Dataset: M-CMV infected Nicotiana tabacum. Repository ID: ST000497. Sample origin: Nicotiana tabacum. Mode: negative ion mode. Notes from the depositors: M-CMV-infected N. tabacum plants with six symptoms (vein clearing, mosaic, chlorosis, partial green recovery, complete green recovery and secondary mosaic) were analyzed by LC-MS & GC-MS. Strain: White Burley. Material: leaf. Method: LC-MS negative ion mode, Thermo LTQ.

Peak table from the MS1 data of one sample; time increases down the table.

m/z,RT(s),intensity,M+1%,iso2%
537.1,274,1.3e3,45,-
500.5,274,8.5e2,-,-
370.1,274,8.3e2,-,-
278.4,274,7.8e2,-,-
735.2,274,7.5e2,-,-
568.8,275,3.3e3,36,-
523.0,275,3.3e3,37,-
569.3,275,2.9e3,41,-
433.2,275,2.5e3,-,-
357.2,275,2.2e3,-,-
86.3,275,1.7e3,-,-
525.1,275,1.6e3,-,-
451.3,275,1.4e3,-,-
299.3,275,1.4e3,-,-
379.0,275,9.4e2,-,-
965.5,275,8.2e2,77,-
383.2,275,7.9e2,-,-
403.5,275,6.6e2,-,-
483.3,275,1.7e3,-,-
304.7,275,1.3e3,-,-
348.4,275,1.2e3,-,-
250.8,276,4.3e3,-,-
305.2,276,1.7e3,-,-
777.2,276,1.5e3,45,-
559.3,276,1.5e3,-,-
418.5,276,1.2e3,-,-
403.1,276,1.1e3,-,-
665.8,276,8.6e2,-,-
286.5,276,8.5e2,-,-
371.4,276,8.3e2,-,-
607.2,276,8.2e2,-,-
691.1,276,8.0e2,-,-
666.8,276,7.4e2,-,-
713.1,276,7.1e2,-,-
722.9,276,6.6e2,-,-
385.2,276,2.6e3,-,-
589.3,276,1.2e3,-,-
563.4,276,1.2e3,-,-
787.4,276,1.0e3,-,-
372.2,276,9.0e2,-,-
336.4,276,8.4e2,-,-
619.2,276,8.4e2,-,-
448.9,276,8.4e2,-,-
387.1,276,7.2e2,-,-
374.7,276,7.1e2,-,-
633.4,276,6.9e2,-,-
373.2,277,1.5e3,-,-
561.3,277,9.7e2,-,-
473.2,277,8.9e2,-,-
287.3,277,8.0e2,-,-
673.2,277,7.6e2,-,-
652.4,277,7.5e2,-,-
596.8,277,7.5e2,-,-
632.4,277,7.1e2,-,-
937.9,277,6.9e2,-,-
552.7,277,6.7e2,-,-
111.1,277,2.8e3,-,-
539.4,277,2.1e3,38,-
249.1,277,1.9e3,-,-
683.5,277,1.3e3,-,-
534.9,277,1.1e3,-,-
306.7,277,8.4e2,-,-
238.6,277,8.2e2,-,-
432.4,277,8.1e2,-,-
291.1,277,7.9e2,-,-
428.6,277,7.8e2,-,-
668.9,277,7.2e2,-,-
272.8,277,1.6e3,-,-
431.3,277,9.9e2,-,-
192.1,277,9.7e2,-,-
684.6,277,9.3e2,-,-
538.3,277,8.5e2,-,-
365.0,277,8.4e2,-,-
450.7,277,8.0e2,-,-
537.2,277,6.7e2,-,-
601.3,278,1.8e3,56,-
470.9,278,7.4e2,-,-
396.6,278,7.2e2,-,-
692.0,278,7.0e2,-,-
446.0,278,6.8e2,-,-
583.1,278,4.0e3,39,23
289.1,278,2.5e3,-,-
395.3,278,1.2e3,-,-
582.4,278,1.1e3,-,-
627.4,278,8.3e2,52,-
381.2,278,7.6e2,-,-
216.3,278,7.4e2,-,-
355.3,279,3.3e3,-,-
361.3,279,1.4e3,-,-
663.5,279,9.3e2,-,-
546.5,279,8.8e2,-,-
704.7,279,8.3e2,-,-
604.3,279,8.0e2,-,-
687.6,279,8.0e2,-,-
646.5,279,7.5e2,-,-
639.4,279,7.3e2,-,-
665.7,279,7.0e2,-,-
789.2,279,6.9e2,-,-
510.4,279,6.8e2,-,-
480.9,279,6.7e2,-,-
144.2,279,3.4e3,-,-
344.3,279,1.0e3,-,-
414.7,279,8.9e2,-,-
336.0,279,7.7e2,-,-
518.6,279,7.5e2,-,-
591.2,279,7.3e2,-,-
427.3,279,6.9e2,-,-
715.1,280,2.3e3,-,-
317.4,280,9.9e2,-,-
420.6,280,8.6e2,-,-
386.3,280,7.6e2,-,-
369.3,280,2.3e3,-,-
415.1,280,1.0e3,-,-
578.4,280,9.2e2,-,-
536.7,280,8.1e2,-,-
576.7,280,7.6e2,-,-
683.2,280,6.8e2,-,-
775.1,280,6.7e2,-,-
86.0,280,6.7e2,-,-
174.2,281,5.4e3,-,-
747.4,281,3.6e3,48,-
641.3,281,2.4e3,55,-
393.0,281,2.0e3,-,-
643.4,281,1.2e3,-,-
437.0,281,1.0e3,-,-
707.0,281,9.7e2,-,-
378.8,281,8.3e2,-,-
575.6,281,8.1e2,-,-
367.1,281,2.2e3,-,-
665.4,281,1.9e3,-,-
597.5,281,1.3e3,-,-
264.2,281,1.1e3,-,-
598.4,281,8.8e2,-,-
577.4,281,8.3e2,-,-
414.1,281,7.6e2,-,-
721.4,281,6.9e2,-,-
699.1,282,4.1e3,40,-
217.1,282,3.9e3,23,-
250.4,282,3.0e3,-,-
356.6,282,2.5e3,-,-
368.2,282,1.5e3,-,-
549.1,282,8.3e2,-,-
363.2,282,7.3e2,-,-
391.1,282,7.0e2,-,-
337.0,282,6.9e2,-,-
674.4,282,6.9e2,-,-
605.4,282,6.8e2,-,-
453.3,282,3.1e3,30,19
239.1,282,2.6e3,-,-
625.4,282,7.6e2,-,-
209.1,283,3.8e3,-,-
483.3,283,2.0e3,-,-
337.2,283,1.8e3,-,-
484.5,283,1.3e3,-,-
564.6,283,7.7e2,-,-
338.3,283,7.1e2,-,-
542.9,283,6.7e2,-,-
146.0,283,5.7e3,-,-
372.8,283,2.0e3,-,-
321.1,283,9.9e2,-,-
599.4,283,8.3e2,-,-
559.5,283,7.3e2,-,-
267.0,284,1.6e3,-,-
499.4,284,1.5e3,-,-
280.5,284,1.4e3,-,-
357.4,284,1.4e3,-,-
348.6,284,1.2e3,-,-
252.1,284,8.9e2,-,-
508.4,284,8.3e2,-,-
84.1,284,6.9e2,-,-
539.4,284,6.9e2,-,-
404.2,284,6.6e2,-,-
737.0,284,2.2e3,41,-
195.1,284,1.8e3,-,-
524.7,284,1.8e3,-,-
373.3,284,1.6e3,-,-
797.7,284,1.5e3,-,-
629.4,284,1.4e3,-,-
314.8,284,1.2e3,-,-
697.1,284,1.2e3,-,-
396.3,284,1.1e3,-,-
672.3,284,9.1e2,-,-
500.4,284,8.4e2,-,-
407.2,284,6.9e2,-,-
341.2,285,4.7e3,29,-
567.5,285,4.0e3,59,-
417.0,285,1.5e3,-,-
646.4,285,1.0e3,-,-
581.7,285,9.2e2,-,-
671.3,285,8.9e2,-,-
571.4,285,7.1e2,-,-
537.2,285,6.8e2,-,-
567.2,285,4.1e3,58,-
476.5,285,9.3e2,-,-
531.3,285,8.3e2,-,-
364.2,285,7.6e2,-,-
491.2,285,7.1e2,-,-
770.7,285,7.0e2,-,-
515.2,285,6.8e2,-,-
270.3,286,2.5e3,-,-
